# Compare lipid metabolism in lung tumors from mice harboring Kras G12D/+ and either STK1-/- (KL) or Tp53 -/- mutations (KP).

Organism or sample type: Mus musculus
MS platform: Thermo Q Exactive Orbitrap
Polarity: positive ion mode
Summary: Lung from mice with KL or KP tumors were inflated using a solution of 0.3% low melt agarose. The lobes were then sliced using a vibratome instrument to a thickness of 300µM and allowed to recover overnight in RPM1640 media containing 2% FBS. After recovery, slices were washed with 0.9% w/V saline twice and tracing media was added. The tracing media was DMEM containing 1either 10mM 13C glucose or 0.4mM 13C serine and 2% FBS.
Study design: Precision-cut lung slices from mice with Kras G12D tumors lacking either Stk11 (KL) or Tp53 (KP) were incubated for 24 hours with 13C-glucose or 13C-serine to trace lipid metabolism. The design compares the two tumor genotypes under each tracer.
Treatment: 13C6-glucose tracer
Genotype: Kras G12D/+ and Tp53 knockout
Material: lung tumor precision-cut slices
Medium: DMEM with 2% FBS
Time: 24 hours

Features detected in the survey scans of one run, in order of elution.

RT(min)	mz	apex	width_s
11.82	1452.102	7.7e6	4
11.82	814.596	5.4e6	4
11.82	1529.125	4.7e6	3
11.82	814.575	4.5e6	4
11.82	506.493	1.8e6	4
11.82	748.586	1.4e6	3
11.82	776.561	1.4e6	8
11.82	722.592	1.2e6	3
11.83	728.581	2.0e6	6
11.83	731.592	1.9e6	5
11.83	1571.091	1.8e6	3
11.83	727.578	1.8e6	11
11.83	1504.167	9.8e5	4
11.83	791.599	1.1e7	7
11.83	1595.156	4.2e6	4
11.83	1546.087	3.4e6	6
11.83	1489.104	1.7e6	6
11.84	1503.112	9.7e6	8
11.84	790.595	8.5e6	7
11.84	1549.093	5.7e6	5
11.84	804.552	5.0e6	6
11.84	1574.168	3.1e6	3
11.84	777.566	1.7e6	8
11.84	775.560	1.7e6	5
11.84	1501.150	1.5e6	4
11.84	737.611	1.3e6	5
11.85	799.626	8.0e6	6
11.85	1559.196	2.5e6	5
11.85	1485.139	2.0e6	5
11.86	1536.199	1.9e6	5
11.86	1488.150	1.9e6	4
11.86	702.583	1.5e6	4
11.86	694.556	1.4e6	3
11.86	779.574	1.3e6	7
11.86	1463.157	1.0e6	6
11.87	1481.127	1.1e7	5
11.88	766.596	1.1e7	7
11.88	1448.107	6.0e6	5
11.88	1472.108	3.7e6	4
11.88	698.569	2.3e6	6
11.88	1560.200	1.8e6	6
11.88	696.563	1.7e6	4
11.89	1529.106	2.7e6	3
11.89	1582.192	2.0e6	6
11.89	1535.126	1.7e6	3
11.89	734.512	1.5e6	6
11.89	1511.138	1.3e6	8
11.89	1460.150	1.0e6	6
11.90	1529.176	5.1e6	6
11.90	1504.037	1.4e6	5
11.91	1477.094	1.0e7	4
11.91	1450.120	6.5e6	5
11.91	1483.049	6.0e6	6
11.91	1455.138	2.2e6	3
11.91	1449.072	1.5e6	5
11.91	1461.147	1.1e6	6
11.91	649.500	1.1e6	5
11.92	1456.039	8.9e6	4
11.92	772.528	7.5e6	6
11.92	1480.038	6.5e6	5
11.92	752.563	3.1e6	5
11.92	816.591	2.3e6	7
11.92	728.562	2.1e6	6
11.92	750.558	2.1e6	3
11.92	602.514	1.5e6	7
11.92	814.559	1.2e6	9
11.92	1509.106	1.1e6	5
11.92	845.637	1.1e6	4
11.92	711.555	9.3e5	3
11.93	710.513	4.4e6	5
11.93	751.561	2.8e6	5
11.93	842.627	2.8e6	7
11.93	750.533	2.8e6	3
11.93	749.553	2.0e6	5
11.93	738.505	1.9e6	6
11.93	1472.069	1.5e6	11
11.93	1513.137	1.4e6	5
11.94	755.576	4.4e6	6
11.94	753.566	4.1e6	5
11.94	1432.038	3.9e6	5
11.94	1454.135	3.9e6	5
11.94	648.496	2.6e6	5
11.94	731.575	2.5e6	7
11.94	882.602	2.1e6	5
11.94	704.599	2.0e6	5
11.94	781.622	1.9e6	9
11.94	725.552	1.6e6	4
11.94	925.806	1.4e6	7
11.94	1572.101	1.3e6	4
11.94	1488.046	1.2e6	3
11.94	607.566	1.1e6	7
11.94	1424.105	1.1e6	3
11.95	871.758	6.3e6	9
11.95	599.504	6.1e6	7
11.95	575.504	5.5e6	5
11.95	754.574	4.4e6	6
11.95	1507.140	4.4e6	5
11.95	696.573	3.3e6	5
11.95	729.567	3.3e6	6
11.95	730.573	3.2e6	6
